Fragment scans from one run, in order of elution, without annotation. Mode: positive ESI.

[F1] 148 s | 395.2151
110.071 / 100; 155.092 / 62; 266.128 / 44; 249.093 / 44; 217.113 / 42; 244.166 / 36; 267.137 / 30; 120.081 / 23; 70.063 / 20; 314.178 / 20; 136.075 / 19; 221.111 / 19; 209.097 / 17; 231.078 / 16; 313.150 / 16; 172.079 / 16; 259.148 / 16; 212.143 / 15; 214.130 / 15; 235.122 / 15; 171.110 / 14; 324.130 / 14; 378.199 / 13; 205.109 / 13; 213.091 / 13; 223.153 / 13; 238.127 / 13; 153.093 / 12

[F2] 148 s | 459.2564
263.140 / 100; 360.193 / 65; 169.133 / 31; 197.129 / 24; 264.144 / 23; 242.147 / 22; 361.193 / 12; 196.114 / 10; 358.215 / 10; 229.152 / 9; 243.145 / 9; 244.144 / 9; 164.088 / 8; 213.975 / 8; 272.228 / 8; 301.175 / 8; 85.041 / 7; 215.127 / 7; 247.101 / 7; 200.101 / 6; 201.118 / 6; 265.144 / 6; 285.156 / 6; 340.136 / 6; 344.168 / 6; 227.126 / 6; 274.145 / 6; 354.185 / 6

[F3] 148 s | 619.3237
244.167 / 100; 391.233 / 21; 229.100 / 21; 376.170 / 17; 358.163 / 17; 120.077 / 15; 226.153 / 12; 245.162 / 11; 201.104 / 11; 129.099 / 10; 104.055 / 10; 488.291 / 8; 474.226 / 8; 217.127 / 7; 199.101 / 6; 601.324 / 6; 143.116 / 6; 182.104 / 6; 183.106 / 6; 184.074 / 5; 212.133 / 5; 406.192 / 5; 130.083 / 5; 176.040 / 5; 309.122 / 5; 200.101 / 5; 227.151 / 5; 413.211 / 5

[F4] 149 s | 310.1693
244.166 / 100; 147.112 / 69; 217.132 / 47; 120.081 / 42; 70.063 / 28; 300.172 / 21; 130.084 / 20; 226.153 / 20; 84.079 / 15; 129.101 / 12; 245.159 / 11; 104.053 / 9; 181.104 / 8; 148.116 / 8; 218.133 / 7; 124.074 / 5; 125.071 / 5; 121.088 / 4; 209.128 / 4; 201.130 / 4; 206.096 / 4; 246.142 / 3; 301.178 / 3; 116.071 / 3; 167.096 / 3; 110.071 / 2; 165.135 / 2; 103.051 / 2

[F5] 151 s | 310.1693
244.166 / 100; 120.081 / 44; 217.134 / 43; 147.113 / 29; 104.051 / 28; 84.079 / 25; 70.065 / 23; 130.088 / 19; 129.100 / 17; 300.176 / 10; 245.162 / 9; 181.100 / 8; 226.154 / 8; 98.060 / 7; 227.137 / 7; 209.125 / 7; 148.114 / 6; 121.089 / 5; 153.098 / 5; 201.108 / 5; 218.146 / 4; 99.091 / 4; 137.106 / 4; 301.168 / 4; 125.068 / 3; 195.876 / 3; 126.042 / 3; 115.085 / 3

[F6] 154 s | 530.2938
229.153 / 100; 155.080 / 44; 127.085 / 43; 286.173 / 18; 217.132 / 16; 284.144 / 15; 230.156 / 10; 120.083 / 9; 371.202 / 9; 156.083 / 9; 245.116 / 8; 530.294 / 8; 302.148 / 7; 383.230 / 7; 375.056 / 7; 212.153 / 7; 129.106 / 7; 229.076 / 7; 184.096 / 7; 215.157 / 7; 213.155 / 6; 311.179 / 6; 203.123 / 6; 384.233 / 6; 185.170 / 6; 252.118 / 6; 270.129 / 6; 257.120 / 6

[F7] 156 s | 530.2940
229.155 / 100; 155.082 / 41; 230.155 / 17; 127.089 / 17; 120.081 / 16; 286.180 / 15; 384.228 / 11; 383.233 / 10; 70.066 / 10; 167.078 / 10; 245.128 / 8; 217.131 / 8; 201.094 / 6; 269.134 / 6; 284.166 / 6; 302.143 / 6; 116.069 / 6; 270.141 / 6; 132.107 / 6; 183.132 / 6; 218.041 / 5; 274.155 / 5; 285.144 / 5; 350.058 / 5; 376.249 / 5; 169.073 / 5; 356.155 / 5; 268.089 / 5

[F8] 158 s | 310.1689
244.168 / 100; 147.114 / 42; 217.135 / 33; 70.063 / 32; 209.130 / 16; 125.068 / 16; 226.158 / 16; 104.050 / 14; 206.087 / 13; 129.106 / 13; 218.144 / 13; 84.078 / 12; 243.109 / 12; 154.086 / 10; 85.083 / 10; 266.162 / 10; 181.133 / 9; 68.054 / 9; 159.065 / 9; 254.124 / 9; 288.134 / 9; 245.143 / 9; 120.084 / 8; 124.079 / 8; 148.126 / 8; 233.146 / 8; 186.091 / 8; 301.190 / 8

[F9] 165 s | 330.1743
217.132 / 100; 169.094 / 75; 141.100 / 68; 298.148 / 55; 120.081 / 46; 270.166 / 32; 70.064 / 29; 84.050 / 28; 183.109 / 28; 227.104 / 27; 245.125 / 26; 229.122 / 23; 208.065 / 20; 199.113 / 18; 152.089 / 17; 72.081 / 16; 102.057 / 16; 139.084 / 15; 137.075 / 15; 132.082 / 13; 218.135 / 13; 226.124 / 11; 170.094 / 10; 191.027 / 10; 259.096 / 10; 252.152 / 10; 116.068 / 10; 148.023 / 9

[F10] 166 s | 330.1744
169.096 / 100; 270.163 / 97; 298.154 / 91; 120.079 / 83; 183.113 / 53; 217.136 / 44; 70.062 / 37; 141.103 / 37; 218.137 / 36; 84.044 / 32; 245.129 / 31; 199.112 / 30; 102.051 / 23; 229.117 / 22; 316.164 / 21; 118.085 / 20; 178.135 / 16; 271.169 / 16; 195.003 / 15; 125.111 / 15; 228.060 / 14; 96.940 / 13; 121.083 / 13; 86.091 / 13; 195.092 / 13; 170.092 / 13; 272.259 / 13; 93.069 / 12

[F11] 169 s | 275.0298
275.032 / 100; 123.014 / 22; 140.969 / 13; 258.149 / 11; 137.007 / 10; 155.985 / 8; 93.045 / 6; 159.068 / 6; 176.065 / 6; 184.085 / 6; 185.101 / 6; 272.211 / 6; 107.049 / 5; 239.091 / 5; 241.116 / 5; 260.011 / 5; 232.126 / 5; 100.033 / 4; 215.040 / 4; 177.073 / 4; 211.039 / 4; 212.078 / 4; 166.120 / 4; 182.164 / 4; 187.049 / 4; 156.081 / 4; 234.950 / 4

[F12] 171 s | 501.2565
229.097 / 100; 230.111 / 93; 184.074 / 36; 155.081 / 23; 213.090 / 22; 261.123 / 20; 337.228 / 16; 217.137 / 15; 240.170 / 14; 252.136 / 13; 183.091 / 13; 245.120 / 12; 239.132 / 11; 365.222 / 10; 159.089 / 10; 233.129 / 10; 408.182 / 9; 399.196 / 9; 136.075 / 8; 240.068 / 8; 70.065 / 8; 477.271 / 7; 231.117 / 7; 215.105 / 7; 363.170 / 7; 204.138 / 7; 133.061 / 7; 390.167 / 7

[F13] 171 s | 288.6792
110.070 / 100; 178.134 / 95; 223.153 / 60; 116.072 / 35; 183.153 / 11; 179.140 / 11; 124.079 / 9; 161.090 / 9; 184.167 / 9; 234.125 / 9; 109.983 / 8; 123.068 / 8; 111.077 / 8; 252.142 / 8; 209.090 / 8; 270.181 / 8; 214.190 / 7; 152.054 / 7; 86.099 / 6; 164.072 / 6; 166.062 / 6; 172.071 / 6; 188.070 / 6; 251.165 / 6; 93.039 / 6; 139.023 / 6; 170.128 / 6; 94.044 / 6

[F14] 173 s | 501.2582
230.114 / 100; 233.127 / 36; 155.080 / 35; 183.148 / 32; 261.126 / 28; 337.224 / 27; 213.086 / 24; 252.137 / 21; 301.191 / 20; 217.133 / 19; 70.064 / 15; 204.139 / 15; 120.081 / 14; 240.168 / 13; 136.073 / 13; 231.114 / 12; 338.228 / 12; 245.128 / 10; 365.217 / 10; 302.153 / 10; 408.187 / 9; 290.148 / 8; 415.197 / 7; 127.086 / 7; 363.169 / 7; 133.059 / 7; 387.213 / 7; 390.177 / 6

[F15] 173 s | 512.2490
217.131 / 100; 136.078 / 66; 218.136 / 48; 337.229 / 40; 119.047 / 31; 502.271 / 28; 501.284 / 24; 120.079 / 24; 233.129 / 21; 137.078 / 20; 503.266 / 20; 394.191 / 20; 70.066 / 19; 359.196 / 18; 373.242 / 18; 360.205 / 16; 229.159 / 15; 230.115 / 15; 201.148 / 13; 345.660 / 12; 212.133 / 12; 262.131 / 12; 316.155 / 12; 408.199 / 12; 448.895 / 12; 476.239 / 12; 435.704 / 12; 348.201 / 11

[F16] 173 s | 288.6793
110.070 / 100; 223.157 / 77; 178.134 / 51; 251.159 / 33; 116.074 / 20; 179.141 / 20; 224.156 / 18; 70.066 / 11; 166.054 / 10; 202.121 / 9; 93.045 / 9; 144.043 / 8; 203.106 / 8; 143.088 / 7; 149.109 / 7; 161.122 / 7; 211.141 / 7; 86.091 / 7; 193.139 / 7; 111.070 / 7; 117.074 / 7; 95.057 / 6; 235.139 / 6; 155.993 / 6; 220.136 / 6; 180.140 / 5; 229.154 / 5; 256.140 / 5

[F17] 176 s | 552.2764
552.278 / 100; 439.196 / 67; 229.158 / 30; 440.198 / 22; 296.142 / 11; 217.084 / 10; 342.144 / 10; 195.070 / 9; 185.170 / 8; 211.151 / 8; 183.145 / 7; 155.079 / 7; 266.141 / 7; 212.124 / 6; 438.219 / 6; 327.155 / 6; 178.143 / 6; 187.136 / 6; 291.901 / 6; 343.188 / 5; 182.106 / 5; 236.073 / 5; 325.129 / 5; 405.191 / 5; 136.078 / 5; 283.103 / 5; 398.212 / 5; 199.178 / 5

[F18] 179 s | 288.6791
110.070 / 100; 178.135 / 73; 223.159 / 61; 116.070 / 29; 206.130 / 21; 251.152 / 21; 95.059 / 18; 183.117 / 12; 83.066 / 12; 233.137 / 11; 270.153 / 11; 224.160 / 8; 198.086 / 8; 90.051 / 7; 250.157 / 7; 71.068 / 7; 122.071 / 7; 136.093 / 7; 167.148 / 7; 151.128 / 7; 179.131 / 7; 123.058 / 6; 130.078 / 6; 234.137 / 6; 246.130 / 6; 70.066 / 6; 144.081 / 6; 72.081 / 5

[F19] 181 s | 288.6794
110.071 / 100; 178.136 / 70; 223.155 / 69; 251.151 / 25; 111.071 / 25; 116.071 / 16; 83.061 / 16; 93.045 / 12; 270.176 / 12; 159.071 / 11; 187.066 / 9; 163.061 / 9; 188.087 / 9; 189.113 / 9; 70.068 / 8; 86.096 / 8; 207.062 / 8; 145.070 / 8; 179.137 / 8; 142.084 / 8; 172.071 / 8; 213.975 / 8; 222.150 / 8; 229.168 / 7; 136.085 / 7; 149.113 / 7; 80.044 / 7; 104.044 / 7

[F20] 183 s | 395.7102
217.134 / 100; 261.126 / 86; 70.065 / 67; 136.070 / 62; 120.081 / 57; 245.129 / 47; 155.081 / 42; 233.131 / 36; 229.156 / 30; 302.158 / 22; 199.128 / 20; 218.136 / 18; 127.084 / 17; 371.230 / 17; 318.146 / 17; 193.094 / 15; 290.154 / 15; 137.077 / 14; 284.148 / 14; 387.214 / 14; 273.118 / 13; 215.891 / 13; 257.124 / 12; 362.183 / 11; 204.147 / 11; 263.124 / 11; 321.107 / 11; 183.155 / 11

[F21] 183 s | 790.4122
383.231 / 100; 229.153 / 75; 384.234 / 28; 790.412 / 26; 233.131 / 24; 286.177 / 24; 261.124 / 24; 530.295 / 18; 245.128 / 12; 230.157 / 10; 217.131 / 10; 155.082 / 9; 408.201 / 9; 120.080 / 9; 252.136 / 9; 136.074 / 8; 562.275 / 6; 390.180 / 5; 287.177 / 5; 337.220 / 5; 385.234 / 5; 505.238 / 5; 409.196 / 4; 262.130 / 4; 365.217 / 4; 70.061 / 4; 127.084 / 4; 531.295 / 3

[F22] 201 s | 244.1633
244.167 / 100; 159.068 / 52; 184.075 / 20; 162.056 / 16; 172.075 / 16; 242.150 / 12; 175.068 / 12; 146.058 / 10; 186.095 / 8; 154.076 / 7; 168.080 / 7; 202.075 / 7; 210.086 / 7; 219.030 / 7; 179.054 / 6; 197.087 / 6; 213.071 / 6; 124.093 / 6; 160.075 / 6; 198.086 / 6; 144.043 / 5; 183.059 / 5; 176.073 / 5; 212.085 / 5; 213.928 / 5

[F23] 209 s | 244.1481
159.068 / 100; 158.060 / 64; 172.076 / 62; 242.155 / 45; 175.062 / 34; 146.059 / 29; 198.091 / 27; 216.098 / 26; 197.088 / 21; 176.070 / 20; 144.043 / 19; 162.056 / 18; 160.069 / 16; 130.069 / 16; 202.080 / 14; 212.103 / 14; 183.064 / 14; 173.086 / 13; 184.078 / 13; 210.091 / 12; 95.079 / 10; 182.061 / 9; 89.037 / 9; 163.061 / 9; 177.059 / 9; 103.051 / 9; 174.045 / 8; 154.065 / 8

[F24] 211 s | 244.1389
159.069 / 100; 172.074 / 58; 212.107 / 35; 162.053 / 32; 175.059 / 27; 198.094 / 27; 158.061 / 24; 174.057 / 23; 185.084 / 21; 184.079 / 15; 176.070 / 15; 242.156 / 14; 188.070 / 13; 160.066 / 12; 130.064 / 12; 216.096 / 11; 161.073 / 9; 195.083 / 8; 116.046 / 7; 89.037 / 7; 169.074 / 7; 170.078 / 7; 197.079 / 7; 154.073 / 6; 96.051 / 6; 146.058 / 6; 196.073 / 5; 186.069 / 5

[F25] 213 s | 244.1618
159.067 / 100; 172.070 / 52; 175.062 / 17; 186.087 / 17; 184.081 / 17; 212.106 / 14; 188.069 / 11; 198.086 / 10; 183.074 / 9; 174.055 / 8; 185.081 / 8; 242.154 / 8; 160.083 / 8; 173.075 / 7; 197.127 / 7; 153.069 / 6; 158.057 / 6; 156.081 / 6; 196.073 / 6; 147.065 / 5; 161.065 / 5; 162.045 / 5; 202.089 / 4; 200.110 / 4; 226.124 / 4; 154.064 / 4; 192.059 / 4

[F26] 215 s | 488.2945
488.296 / 100; 230.148 / 11; 260.171 / 10; 228.141 / 9; 233.130 / 8; 413.266 / 8; 223.143 / 7; 471.308 / 7; 349.200 / 7; 363.008 / 6; 187.144 / 6; 246.150 / 6; 262.173 / 6; 289.000 / 6; 312.180 / 6; 329.962 / 6; 349.104 / 6; 263.030 / 5; 392.209 / 5; 232.115 / 5; 255.161 / 5; 431.271 / 5; 337.238 / 5; 325.140 / 5; 453.280 / 5; 319.223 / 4; 396.271 / 4; 470.283 / 4

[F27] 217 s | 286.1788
286.181 / 100; 270.185 / 60; 159.066 / 58; 184.077 / 52; 172.073 / 33; 198.097 / 20; 146.057 / 16; 271.187 / 13; 158.054 / 12; 183.064 / 11; 188.069 / 11; 224.039 / 11; 240.137 / 10; 157.045 / 10; 152.951 / 9; 156.080 / 9; 160.071 / 9; 145.054 / 9; 186.079 / 9; 130.063 / 9; 242.116 / 9; 128.022 / 8; 147.073 / 8; 162.063 / 8; 171.060 / 8; 200.082 / 8; 215.002 / 8; 227.141 / 8

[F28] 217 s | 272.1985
272.201 / 100; 270.186 / 57; 159.067 / 52; 185.085 / 39; 184.076 / 28; 172.073 / 27; 183.062 / 15; 175.057 / 13; 186.085 / 12; 168.080 / 12; 182.095 / 11; 210.084 / 10; 158.960 / 8; 187.079 / 8; 174.041 / 8; 200.073 / 7; 130.063 / 7; 202.053 / 7; 171.086 / 7; 170.053 / 7; 229.163 / 6; 162.053 / 6; 198.101 / 6; 147.034 / 6; 215.151 / 6; 238.126 / 6; 92.057 / 6; 234.842 / 6

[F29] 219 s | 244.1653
159.068 / 100; 184.077 / 32; 172.075 / 23; 160.074 / 22; 175.062 / 19; 185.086 / 12; 158.059 / 12; 186.082 / 11; 162.053 / 11; 242.151 / 10; 146.060 / 10; 130.067 / 10; 174.058 / 9; 147.067 / 6; 188.078 / 6; 144.073 / 5; 200.064 / 5; 198.095 / 5; 171.060 / 4; 202.107 / 4; 150.940 / 4; 173.077 / 4; 242.235 / 4; 176.099 / 3; 95.041 / 3; 154.080 / 3; 183.077 / 3; 228.141 / 3

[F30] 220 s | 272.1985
272.202 / 100; 159.065 / 61; 184.078 / 49; 270.183 / 43; 175.068 / 18; 186.090 / 12; 185.078 / 12; 146.060 / 9; 160.074 / 8; 172.070 / 8; 188.070 / 7; 169.090 / 6; 162.056 / 6; 140.055 / 6; 168.080 / 5; 199.074 / 5; 243.925 / 5; 131.069 / 5; 198.095 / 5; 174.063 / 4; 170.053 / 4; 212.105 / 4; 180.054 / 4; 226.124 / 4; 213.118 / 4; 176.073 / 4; 147.068 / 3; 202.091 / 2

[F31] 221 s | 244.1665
244.170 / 100; 159.067 / 48; 172.075 / 26; 242.155 / 16; 175.063 / 15; 184.079 / 14; 160.073 / 12; 185.079 / 11; 146.062 / 10; 173.084 / 10; 186.089 / 8; 158.057 / 7; 174.058 / 6; 162.060 / 4; 198.086 / 3; 168.083 / 3; 130.066 / 3; 200.103 / 3; 174.976 / 3; 199.099 / 3; 183.051 / 3; 228.141 / 2; 190.086 / 2; 197.091 / 2; 148.064 / 2; 176.070 / 2; 214.078 / 2; 116.055 / 2

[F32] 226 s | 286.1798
286.181 / 100; 270.187 / 43; 159.068 / 37; 172.074 / 28; 175.060 / 26; 198.091 / 22; 184.075 / 18; 147.071 / 10; 158.059 / 10; 160.068 / 9; 162.052 / 9; 173.092 / 8; 154.057 / 7; 214.124 / 7; 129.077 / 7; 170.053 / 7; 120.051 / 7; 146.058 / 7; 174.049 / 7; 185.079 / 6; 186.073 / 6; 145.072 / 6; 189.076 / 6; 244.164 / 6; 238.077 / 5; 245.151 / 5; 156.057 / 5; 200.101 / 5

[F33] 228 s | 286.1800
286.182 / 100; 270.185 / 49; 159.067 / 48; 160.072 / 38; 172.075 / 31; 184.075 / 25; 162.053 / 24; 198.097 / 20; 186.053 / 17; 183.065 / 15; 199.095 / 13; 175.064 / 13; 202.088 / 13; 271.187 / 10; 146.062 / 9; 201.070 / 9; 212.093 / 8; 196.082 / 8; 240.154 / 8; 168.039 / 8; 209.080 / 7; 210.086 / 7; 225.147 / 7; 131.924 / 7; 161.081 / 7; 254.144 / 7; 99.041 / 7; 95.901 / 6

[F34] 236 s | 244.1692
244.171 / 100; 159.069 / 60; 184.077 / 43; 242.154 / 32; 172.076 / 23; 185.082 / 20; 160.071 / 11; 168.082 / 7; 186.079 / 6; 173.080 / 6; 158.055 / 5; 187.096 / 4; 198.092 / 3; 188.069 / 2; 175.065 / 2; 170.061 / 2; 145.057 / 2; 130.066 / 2; 147.069 / 2; 174.056 / 2; 214.078 / 1; 161.075 / 1; 162.053 / 1

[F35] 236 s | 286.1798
286.181 / 100; 159.070 / 49; 184.075 / 36; 198.091 / 35; 175.063 / 25; 172.075 / 20; 268.165 / 16; 174.062 / 15; 186.086 / 15; 158.060 / 14; 284.201 / 13; 188.078 / 12; 185.076 / 11; 146.061 / 11; 160.073 / 10; 183.066 / 8; 270.189 / 8; 176.069 / 8; 162.059 / 7; 200.099 / 7; 199.092 / 7; 240.137 / 7; 156.080 / 6; 170.061 / 5; 279.138 / 5; 177.039 / 5; 120.044 / 5; 144.035 / 5

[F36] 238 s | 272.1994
272.201 / 100; 159.068 / 43; 270.185 / 42; 184.076 / 30; 172.075 / 23; 185.081 / 22; 186.090 / 10; 160.068 / 6; 198.093 / 6; 175.064 / 6; 173.079 / 4; 168.081 / 4; 174.087 / 3; 187.098 / 2; 212.114 / 2; 130.062 / 2; 158.060 / 2; 183.077 / 2; 145.054 / 2; 214.089 / 2; 260.123 / 1; 269.230 / 1; 93.069 / 1; 252.936 / 1; 103.054 / 1; 154.064 / 1; 197.086 / 1; 229.172 / 1

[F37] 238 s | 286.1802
286.179 / 100; 159.069 / 64; 198.089 / 62; 184.073 / 61; 162.054 / 35; 175.062 / 32; 158.059 / 24; 183.071 / 24; 160.078 / 24; 240.137 / 23; 172.074 / 23; 186.082 / 19; 174.059 / 15; 212.098 / 12; 185.087 / 12; 199.094 / 11; 188.072 / 10; 146.049 / 8; 173.083 / 8; 176.065 / 8; 156.079 / 8; 202.089 / 7; 161.073 / 6; 236.075 / 6; 189.072 / 5; 268.147 / 5; 159.001 / 4; 201.081 / 4

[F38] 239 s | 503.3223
244.170 / 100; 260.162 / 36; 245.172 / 20; 261.171 / 5; 159.064 / 5; 258.153 / 4; 242.150 / 3; 356.961 / 2; 401.171 / 2; 312.665 / 2; 382.075 / 2; 243.167 / 2

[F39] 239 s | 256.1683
186.056 / 100; 175.060 / 70; 184.075 / 38; 198.091 / 36; 159.067 / 27; 172.075 / 25; 185.079 / 20; 256.170 / 19; 146.061 / 18; 158.056 / 15; 183.080 / 14; 212.107 / 11; 162.053 / 10; 170.094 / 10; 174.057 / 9; 188.070 / 9; 226.098 / 9; 145.052 / 8; 168.085 / 7; 92.045 / 7; 199.092 / 7; 211.104 / 7; 240.147 / 7; 144.075 / 7; 197.082 / 7; 113.040 / 7; 201.075 / 7; 132.045 / 7

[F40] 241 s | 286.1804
286.181 / 100; 159.068 / 42; 198.090 / 38; 184.074 / 27; 172.077 / 26; 158.059 / 25; 175.062 / 25; 183.071 / 21; 186.063 / 20; 162.055 / 17; 185.083 / 16; 176.066 / 15; 284.192 / 11; 240.136 / 11; 174.056 / 9; 160.075 / 8; 226.129 / 8; 199.095 / 7; 188.071 / 6; 212.102 / 6; 197.079 / 6; 187.061 / 6; 171.068 / 5; 202.093 / 4; 200.065 / 4; 201.075 / 4; 255.149 / 4; 270.914 / 4

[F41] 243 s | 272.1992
272.201 / 100; 270.185 / 48; 159.069 / 38; 184.076 / 30; 185.083 / 22; 172.075 / 20; 186.086 / 9; 160.070 / 7; 173.083 / 5; 198.092 / 4; 175.064 / 3; 168.078 / 3; 158.062 / 2; 130.066 / 2; 200.103 / 2; 189.076 / 2; 228.103 / 2; 147.076 / 2; 144.046 / 1; 180.080 / 1; 188.073 / 1; 146.079 / 1; 156.045 / 1

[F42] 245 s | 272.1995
272.202 / 100; 270.186 / 42; 159.068 / 39; 184.076 / 23; 185.083 / 20; 172.076 / 12; 186.090 / 11; 175.061 / 7; 173.079 / 6; 198.094 / 6; 158.060 / 4; 168.082 / 3; 199.095 / 3; 160.069 / 3; 228.139 / 2; 176.065 / 2; 183.073 / 2; 188.074 / 2; 187.087 / 2; 146.057 / 1; 145.047 / 1; 200.101 / 1; 130.068 / 1; 169.090 / 1; 167.066 / 1; 119.068 / 1; 148.072 / 1; 177.046 / 1

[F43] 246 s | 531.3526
260.163 / 100; 270.187 / 87; 272.200 / 55; 271.186 / 24; 273.202 / 17; 261.164 / 16; 274.180 / 9; 185.084 / 6; 276.196 / 5; 162.057 / 5; 315.161 / 4; 160.072 / 4; 271.923 / 4; 468.069 / 4; 166.079 / 3; 269.887 / 3; 298.152 / 3; 258.154 / 3; 332.108 / 3; 408.122 / 3; 395.080 / 3; 268.873 / 3; 529.348 / 3; 159.065 / 3; 275.180 / 3; 437.169 / 3; 262.174 / 2

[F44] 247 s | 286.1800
286.180 / 100; 159.067 / 52; 198.091 / 36; 175.062 / 33; 184.076 / 30; 172.075 / 18; 158.057 / 18; 162.055 / 16; 185.084 / 13; 183.073 / 12; 186.081 / 9; 188.073 / 9; 160.072 / 8; 146.062 / 8; 199.096 / 8; 226.122 / 8; 268.169 / 7; 174.055 / 6; 189.075 / 6; 284.201 / 6; 132.048 / 6; 173.079 / 6; 130.066 / 5; 176.067 / 5; 147.067 / 5; 212.108 / 4; 202.080 / 4; 240.140 / 4

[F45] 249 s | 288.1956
288.196 / 100; 286.182 / 28; 159.068 / 27; 198.089 / 18; 175.062 / 16; 184.077 / 15; 160.073 / 12; 186.088 / 11; 172.073 / 11; 162.055 / 10; 183.067 / 8; 188.072 / 6; 158.059 / 5; 173.080 / 5; 270.186 / 5; 199.093 / 4; 146.058 / 4; 185.078 / 3; 130.064 / 3; 187.095 / 3; 176.067 / 3; 174.055 / 3; 216.102 / 2; 189.079 / 2; 226.128 / 2; 240.139 / 2; 147.066 / 2; 155.069 / 2

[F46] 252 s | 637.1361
260.167 / 100; 536.079 / 28; 294.950 / 17; 534.096 / 15; 492.117 / 12; 538.090 / 12; 434.919 / 11; 171.143 / 10; 293.023 / 9; 537.087 / 9; 248.968 / 9; 276.934 / 8; 526.272 / 8; 544.129 / 8; 614.294 / 7; 268.956 / 7; 307.016 / 7; 318.963 / 7; 331.997 / 7; 637.141 / 7; 282.149 / 7; 290.008 / 7; 300.004 / 7; 312.958 / 7; 333.028 / 7; 277.947 / 6; 279.937 / 6; 292.947 / 6

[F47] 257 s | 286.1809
286.180 / 100; 159.068 / 45; 198.091 / 36; 184.075 / 34; 175.062 / 31; 162.055 / 26; 284.200 / 16; 172.075 / 15; 158.061 / 14; 185.081 / 13; 199.095 / 13; 183.067 / 12; 176.070 / 9; 160.072 / 9; 188.072 / 8; 186.073 / 7; 200.075 / 5; 146.057 / 5; 226.120 / 5; 174.057 / 5; 212.108 / 5; 173.080 / 4; 202.085 / 4; 241.136 / 3; 156.075 / 3; 196.073 / 3; 170.089 / 3; 270.188 / 3

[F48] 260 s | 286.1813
286.180 / 100; 159.067 / 49; 184.075 / 31; 162.054 / 29; 198.091 / 28; 175.063 / 25; 172.075 / 19; 186.063 / 14; 185.082 / 11; 158.059 / 11; 284.202 / 11; 183.067 / 10; 188.071 / 10; 160.074 / 8; 240.138 / 7; 212.107 / 7; 174.055 / 7; 199.094 / 7; 200.076 / 6; 146.060 / 6; 226.126 / 5; 189.075 / 4; 176.067 / 4; 173.080 / 4; 201.079 / 4; 171.068 / 3; 130.061 / 3; 202.087 / 3

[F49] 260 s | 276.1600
175.063 / 100; 274.182 / 85; 276.162 / 29; 188.072 / 17; 159.069 / 16; 273.207 / 15; 202.086 / 15; 186.092 / 11; 176.065 / 10; 172.076 / 9; 146.060 / 9; 147.069 / 8; 189.074 / 6; 178.055 / 5; 162.055 / 5; 160.066 / 4; 174.064 / 4; 216.097 / 3; 230.117 / 3; 158.058 / 3; 133.053 / 3; 173.075 / 2

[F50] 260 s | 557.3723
270.186 / 100; 286.184 / 77; 272.202 / 76; 273.205 / 37; 288.195 / 30; 287.174 / 25; 271.191 / 20; 284.193 / 13; 289.202 / 10; 274.180 / 10; 285.198 / 7; 407.271 / 6; 159.065 / 5; 174.041 / 5; 186.047 / 5; 298.210 / 5; 300.202 / 5; 227.122 / 5; 170.061 / 5; 189.076 / 5; 270.285 / 5; 360.183 / 5; 432.317 / 5; 120.037 / 4; 198.095 / 4; 296.191 / 4; 188.078 / 4; 160.071 / 4

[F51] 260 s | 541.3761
270.186 / 100; 272.201 / 88; 271.191 / 24; 286.179 / 19; 273.205 / 19; 184.081 / 5; 274.195 / 4; 404.985 / 4; 172.074 / 3; 481.680 / 3; 288.193 / 3; 438.195 / 3; 173.075 / 3; 159.063 / 3; 275.184 / 3; 431.178 / 3; 238.037 / 3; 419.178 / 3; 268.172 / 3; 376.811 / 2; 284.196 / 2

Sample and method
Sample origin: Pseudomonas aeruginosa
Mass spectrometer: microTOF LC
Extract: ethyl acetate/methanol
Genotype: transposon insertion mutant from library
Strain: PA14
Dataset: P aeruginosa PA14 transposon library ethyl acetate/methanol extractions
